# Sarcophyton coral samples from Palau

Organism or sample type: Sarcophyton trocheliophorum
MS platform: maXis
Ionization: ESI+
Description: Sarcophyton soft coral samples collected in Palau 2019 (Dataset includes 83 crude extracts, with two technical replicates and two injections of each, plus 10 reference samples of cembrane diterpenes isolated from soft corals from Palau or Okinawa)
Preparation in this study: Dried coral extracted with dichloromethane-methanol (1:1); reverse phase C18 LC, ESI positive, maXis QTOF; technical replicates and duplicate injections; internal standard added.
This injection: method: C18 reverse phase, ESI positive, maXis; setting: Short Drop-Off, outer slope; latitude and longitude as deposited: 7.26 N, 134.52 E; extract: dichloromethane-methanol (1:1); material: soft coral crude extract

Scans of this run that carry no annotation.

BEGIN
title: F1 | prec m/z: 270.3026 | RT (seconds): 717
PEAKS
184.181 / 7 | 186.202 / 37 | 187.203 / 7 | 204.045 / 4 | 226.236 / 20 | 254.236 / 2 |
268.249 / 3 | 270.302 / 100
END

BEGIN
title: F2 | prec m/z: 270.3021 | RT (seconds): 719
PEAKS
85.069 / 2 | 102.095 / 2 | 114.098 / 2 | 137.106 / 1 | 160.084 / 2 | 184.184 / 5 |
186.203 / 26 | 187.205 / 7 | 202.025 / 2 | 204.045 / 2 | 213.100 / 2 | 226.237 / 20 |
227.242 / 2 | 230.119 / 2 | 235.118 / 2 | 254.240 / 2 | 268.251 / 3 | 270.302 / 100
END

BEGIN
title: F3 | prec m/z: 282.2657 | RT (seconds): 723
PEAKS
83.055 / 8 | 84.046 / 6 | 123.090 / 8 | 157.055 / 5 | 186.201 / 8 | 202.850 / 5 |
210.862 / 11 | 225.108 / 5 | 238.233 / 6 | 240.253 / 100 | 241.259 / 6 | 280.080 / 5 |
280.253 / 7 | 282.265 / 34
END

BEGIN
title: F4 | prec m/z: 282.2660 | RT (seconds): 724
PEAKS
95.053 / 7 | 97.073 / 6 | 100.082 / 7 | 109.071 / 12 | 114.098 / 7 | 133.075 / 6 |
198.202 / 7 | 238.245 / 8 | 240.254 / 100 | 241.258 / 17 | 282.269 / 32
END

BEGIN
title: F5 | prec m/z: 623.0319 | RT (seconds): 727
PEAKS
289.930 / 5 | 290.916 / 4 | 291.924 / 4 | 331.942 / 10 | 351.951 / 6 | 353.947 / 6 |
373.954 / 4 | 393.964 / 15 | 413.970 / 7 | 415.964 / 9 | 455.985 / 14 | 457.978 / 5 |
475.990 / 16 | 477.986 / 26 | 540.005 / 70 | 541.007 / 7 | 558.015 / 26 | 623.032 / 100
END

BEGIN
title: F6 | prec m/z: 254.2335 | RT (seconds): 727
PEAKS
69.035 / 11 | 81.039 / 6 | 86.063 / 7 | 95.053 / 5 | 100.082 / 6 | 109.069 / 6 |
128.116 / 14 | 134.047 / 6 | 173.059 / 8 | 186.990 / 6 | 212.220 / 100 | 213.220 / 19 |
214.198 / 8 | 235.122 / 6 | 254.233 / 18
END

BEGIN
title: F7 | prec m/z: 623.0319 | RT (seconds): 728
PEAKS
269.924 / 5 | 289.931 / 5 | 290.915 / 4 | 331.942 / 9 | 351.951 / 8 | 353.947 / 4 |
393.963 / 19 | 413.970 / 10 | 415.965 / 10 | 455.981 / 19 | 457.977 / 5 | 475.992 / 19 |
477.985 / 31 | 478.985 / 5 | 540.003 / 82 | 541.007 / 11 | 558.016 / 28 | 623.031 / 100
END

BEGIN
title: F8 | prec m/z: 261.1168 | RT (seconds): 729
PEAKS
99.066 / 4 | 259.101 / 11 | 261.116 / 100
END

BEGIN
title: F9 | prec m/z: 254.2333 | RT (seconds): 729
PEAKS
69.035 / 5 | 81.040 / 4 | 83.054 / 9 | 86.064 / 5 | 97.071 / 13 | 98.064 / 4 |
109.071 / 6 | 110.069 / 5 | 128.118 / 5 | 151.040 / 4 | 184.868 / 7 | 194.167 / 4 |
197.077 / 4 | 198.106 / 5 | 210.203 / 11 | 212.219 / 100 | 213.223 / 18 | 254.233 / 24
END

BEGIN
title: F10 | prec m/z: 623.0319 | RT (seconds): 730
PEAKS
289.927 / 4 | 331.943 / 9 | 351.952 / 5 | 353.945 / 5 | 373.957 / 5 | 393.963 / 20 |
395.960 / 4 | 413.971 / 12 | 415.966 / 12 | 455.983 / 18 | 457.980 / 6 | 475.988 / 18 |
477.986 / 36 | 478.988 / 5 | 540.004 / 81 | 541.007 / 13 | 558.015 / 29 | 623.032 / 100
END

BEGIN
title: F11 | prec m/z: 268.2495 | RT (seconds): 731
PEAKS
69.035 / 8 | 83.053 / 12 | 85.068 / 5 | 97.071 / 8 | 102.098 / 8 | 109.072 / 5 |
114.101 / 8 | 123.092 / 4 | 128.117 / 11 | 142.134 / 9 | 148.061 / 4 | 170.169 / 5 |
184.185 / 14 | 186.201 / 89 | 187.203 / 5 | 226.236 / 100 | 227.239 / 20 | 268.249 / 25
END

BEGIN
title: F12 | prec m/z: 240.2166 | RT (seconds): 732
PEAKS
69.034 / 9 | 83.053 / 8 | 95.054 / 3 | 97.070 / 7 | 100.083 / 4 | 109.072 / 4 |
114.099 / 13 | 123.090 / 3 | 128.115 / 6 | 142.132 / 6 | 157.146 / 3 | 179.156 / 3 |
184.060 / 3 | 196.184 / 4 | 198.202 / 100 | 199.209 / 8 | 201.091 / 4 | 240.217 / 11
END

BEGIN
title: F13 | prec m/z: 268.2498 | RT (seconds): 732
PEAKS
69.034 / 11 | 81.037 / 5 | 83.053 / 12 | 95.055 / 10 | 97.070 / 10 | 100.082 / 5 |
109.071 / 6 | 114.099 / 4 | 128.117 / 8 | 142.134 / 13 | 148.063 / 6 | 156.152 / 8 |
184.187 / 8 | 186.202 / 51 | 187.206 / 5 | 226.236 / 100 | 227.240 / 8 | 268.250 / 15
END

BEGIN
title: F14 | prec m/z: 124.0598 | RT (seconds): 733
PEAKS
81.012 / 5 | 83.028 / 28 | 99.916 / 6 | 107.043 / 7 | 116.943 / 7 | 122.069 / 5 |
124.059 / 100
END

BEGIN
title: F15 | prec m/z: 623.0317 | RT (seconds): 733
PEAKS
269.923 / 4 | 289.931 / 5 | 331.945 / 8 | 351.951 / 8 | 373.958 / 4 | 393.964 / 17 |
395.960 / 4 | 413.972 / 9 | 415.967 / 11 | 455.983 / 16 | 457.981 / 4 | 475.990 / 16 |
477.986 / 29 | 540.005 / 82 | 541.005 / 9 | 558.016 / 28 | 623.031 / 100
END

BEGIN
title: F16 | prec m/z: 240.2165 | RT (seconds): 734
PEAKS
72.047 / 5 | 95.055 / 4 | 111.088 / 4 | 114.100 / 9 | 128.117 / 10 | 196.185 / 7 |
198.203 / 100 | 199.205 / 11 | 240.218 / 5
END

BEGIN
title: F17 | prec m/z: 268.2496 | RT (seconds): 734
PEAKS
69.036 / 6 | 72.046 / 7 | 79.025 / 3 | 83.054 / 6 | 95.055 / 5 | 97.071 / 7 |
100.082 / 13 | 102.099 / 6 | 109.074 / 3 | 142.136 / 3 | 145.026 / 3 | 156.152 / 5 |
186.201 / 34 | 187.078 / 4 | 226.237 / 100 | 227.239 / 20 | 266.129 / 4 | 268.251 / 15
END

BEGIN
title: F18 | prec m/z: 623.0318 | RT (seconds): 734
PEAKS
289.931 / 6 | 329.948 / 4 | 331.944 / 12 | 351.951 / 8 | 353.947 / 4 | 373.957 / 4 |
393.964 / 19 | 413.970 / 12 | 415.966 / 13 | 455.984 / 18 | 457.979 / 5 | 475.990 / 19 |
477.985 / 34 | 478.983 / 4 | 540.004 / 88 | 541.006 / 10 | 558.016 / 28 | 623.032 / 100
END

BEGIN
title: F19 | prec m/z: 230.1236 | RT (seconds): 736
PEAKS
100.925 / 4 | 101.935 / 4 | 107.032 / 28 | 116.923 / 12 | 117.931 / 11 | 118.940 / 47 |
119.942 / 6 | 120.937 / 9 | 124.060 / 59 | 128.936 / 15 | 132.928 / 4 | 134.937 / 7 |
148.063 / 29 | 149.058 / 25 | 150.934 / 4 | 172.067 / 8 | 189.096 / 7 | 230.124 / 100
END

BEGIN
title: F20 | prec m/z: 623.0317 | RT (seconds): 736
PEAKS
269.924 / 4 | 289.931 / 5 | 290.916 / 3 | 291.927 / 4 | 331.944 / 10 | 351.950 / 8 |
353.946 / 4 | 393.964 / 19 | 413.971 / 12 | 415.965 / 10 | 455.982 / 17 | 457.979 / 5 |
475.990 / 18 | 477.985 / 34 | 540.004 / 82 | 541.006 / 9 | 558.016 / 27 | 623.033 / 100
END

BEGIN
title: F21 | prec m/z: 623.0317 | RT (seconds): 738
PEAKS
289.932 / 5 | 290.914 / 4 | 331.944 / 11 | 351.951 / 7 | 353.947 / 4 | 373.956 / 4 |
393.963 / 17 | 395.960 / 4 | 413.971 / 13 | 415.967 / 12 | 455.983 / 17 | 457.979 / 5 |
475.990 / 17 | 477.985 / 31 | 540.004 / 85 | 541.007 / 9 | 558.015 / 28 | 623.032 / 100
END

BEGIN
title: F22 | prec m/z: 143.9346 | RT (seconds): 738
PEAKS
62.893 / 21 | 84.927 / 100 | 93.924 / 10 | 97.962 / 11 | 102.925 / 10 | 103.923 / 13 |
115.974 / 11 | 116.945 / 33 | 118.940 / 23 | 121.938 / 6 | 123.985 / 7 | 138.967 / 6
END

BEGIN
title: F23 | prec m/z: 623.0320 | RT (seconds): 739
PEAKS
269.923 / 4 | 289.932 / 6 | 290.916 / 4 | 331.945 / 11 | 351.951 / 7 | 353.948 / 4 |
373.956 / 4 | 393.964 / 19 | 413.970 / 13 | 415.966 / 11 | 455.982 / 18 | 457.978 / 6 |
475.990 / 19 | 477.986 / 31 | 540.004 / 83 | 541.008 / 11 | 558.014 / 27 | 623.032 / 100
END

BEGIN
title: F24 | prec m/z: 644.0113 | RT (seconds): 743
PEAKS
174.875 / 6 | 192.891 / 6 | 232.912 / 7 | 248.887 / 6 | 250.926 / 7 | 262.240 / 7 |
264.258 / 6 | 266.899 / 8 | 280.254 / 10 | 318.862 / 6 | 325.198 / 11 | 336.877 / 7 |
341.205 / 9 | 500.480 / 12 | 518.494 / 15 | 520.503 / 7 | 602.008 / 6 | 644.015 / 100
END

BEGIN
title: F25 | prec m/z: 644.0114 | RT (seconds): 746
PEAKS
150.912 / 4 | 188.890 / 4 | 214.902 / 7 | 230.875 / 5 | 232.910 / 8 | 246.848 / 5 |
248.883 / 5 | 266.894 / 8 | 282.870 / 7 | 325.205 / 14 | 326.203 / 6 | 341.194 / 11 |
500.478 / 4 | 501.494 / 8 | 502.491 / 7 | 602.023 / 7 | 622.029 / 7 | 644.013 / 100
END
